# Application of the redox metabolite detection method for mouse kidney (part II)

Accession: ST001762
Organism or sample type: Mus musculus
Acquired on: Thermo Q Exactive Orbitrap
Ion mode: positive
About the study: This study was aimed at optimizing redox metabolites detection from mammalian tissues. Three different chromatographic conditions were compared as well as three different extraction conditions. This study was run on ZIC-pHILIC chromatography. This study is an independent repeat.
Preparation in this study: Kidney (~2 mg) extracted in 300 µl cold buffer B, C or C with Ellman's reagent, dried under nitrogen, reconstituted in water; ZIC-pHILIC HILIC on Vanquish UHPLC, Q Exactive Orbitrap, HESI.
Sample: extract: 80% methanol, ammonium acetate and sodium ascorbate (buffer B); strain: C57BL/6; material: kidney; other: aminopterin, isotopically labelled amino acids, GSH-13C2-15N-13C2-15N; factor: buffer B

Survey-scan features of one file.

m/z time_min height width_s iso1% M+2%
221.031 4.13 8.3e4 58 - -
848.770 4.13 8.1e4 85 - -
251.077 4.13 8.0e4 16 - -
417.114 4.13 7.3e4 12 - -
431.385 4.13 6.4e4 86 - -
813.618 4.13 6.3e4 9 - -
245.113 4.13 6.3e4 12 - -
791.540 4.13 5.3e4 10 - -
162.076 4.13 5.3e4 18 - -
72.081 4.13 4.9e4 33 - -
276.180 4.15 2.4e5 24 - -
138.034 4.15 9.0e4 18 - -
169.134 4.15 8.6e4 173 - -
193.053 4.15 7.8e4 13 - -
182.190 4.15 6.8e4 51 - -
191.111 4.15 6.6e4 33 - -
369.352 4.15 6.5e4 22 - -
119.035 4.15 6.3e4 10 - -
237.169 4.15 5.3e4 21 - -
224.185 4.15 5.1e4 9 - -
226.159 4.15 4.6e4 43 - -
435.300 4.15 4.4e4 13 - -
268.127 4.18 1.2e5 22 - -
262.176 4.18 9.0e4 19 - -
222.122 4.18 6.7e4 16 - -
135.026 4.18 6.3e4 10 - -
488.359 4.20 9.1e4 77 - -
415.212 4.20 7.7e4 89 - -
931.851 4.20 6.7e4 106 - -
238.180 4.20 6.6e4 124 - -
620.437 4.20 5.4e4 36 - -
183.138 4.20 5.2e4 25 - -
130.967 4.20 5.1e4 64 - -
74.060 4.20 4.5e4 34 - -
252.159 4.23 1.1e5 122 - -
204.050 4.23 6.8e4 22 - -
240.071 4.25 2.8e5 22 - -
268.219 4.25 9.5e4 15 - -
380.241 4.25 9.1e4 153 - -
265.175 4.25 7.2e4 16 - -
758.222 4.25 5.5e4 36 - -
256.263 4.25 5.4e4 16 - -
480.196 4.25 5.0e4 15 - -
473.321 4.25 4.9e4 6 - -
824.769 4.25 4.9e4 37 - -
336.311 4.25 4.7e4 30 - -
242.100 4.28 4.0e5 19 - -
157.170 4.28 3.6e5 52 - -
267.008 4.28 3.2e5 22 - -
233.915 4.28 1.9e5 193 - -
192.032 4.28 1.5e5 55 - -
202.107 4.28 1.5e5 22 - -
245.027 4.28 1.2e5 19 - -
366.140 4.28 7.5e4 37 - -
184.097 4.28 7.4e4 25 - -
438.379 4.28 6.7e4 110 - -
178.986 4.28 6.3e4 146 - -
369.149 4.28 6.0e4 15 - -
123.964 4.28 5.1e4 63 - -
112.051 4.28 5.0e4 12 - -
222.023 4.28 4.7e4 13 - -
165.091 4.28 4.2e4 15 - -
99.055 4.28 4.1e4 9 - -
157.097 4.30 2.8e5 21 - -
203.052 4.30 1.8e5 16 - -
208.082 4.30 1.1e5 24 - -
358.201 4.30 6.7e4 31 - -
74.099 4.30 6.6e4 39 - -
482.406 4.30 6.4e4 92 - -
178.993 4.30 5.9e4 9 - -
282.982 4.30 5.7e4 13 - -
254.175 4.30 5.7e4 6 - -
343.064 4.30 5.2e4 45 - -
258.109 4.30 5.2e4 12 - -
132.011 4.30 5.1e4 27 - -
72.081 4.30 5.1e4 9 - -
161.056 4.33 3.1e5 19 - -
403.306 4.33 4.1e4 12 - -
115.095 4.35 5.7e4 54 - -
171.040 4.35 3.9e4 18 - -
177.106 4.38 1.4e5 37 - -
183.102 4.38 4.6e4 9 - -
260.076 4.38 4.3e4 22 - -
139.075 4.38 3.9e4 9 - -
238.038 4.40 2.8e5 60 - -
340.268 4.43 9.0e4 135 - -
260.020 4.43 7.0e4 63 - -
136.067 4.43 5.3e4 12 - -
130.050 4.43 4.9e4 33 - -
314.147 4.43 4.2e4 46 - -
271.092 4.45 8.4e4 22 - -
308.127 4.45 8.3e4 33 - -
158.045 4.45 5.5e4 28 - -
297.181 4.48 1.2e5 28 - -
121.966 4.48 1.0e5 155 - -
229.216 4.48 6.3e4 83 - -
127.050 4.48 5.9e4 16 - -
182.190 4.48 5.2e4 28 - -
165.114 4.48 4.8e4 69 - -
879.821 4.48 4.5e4 13 - -
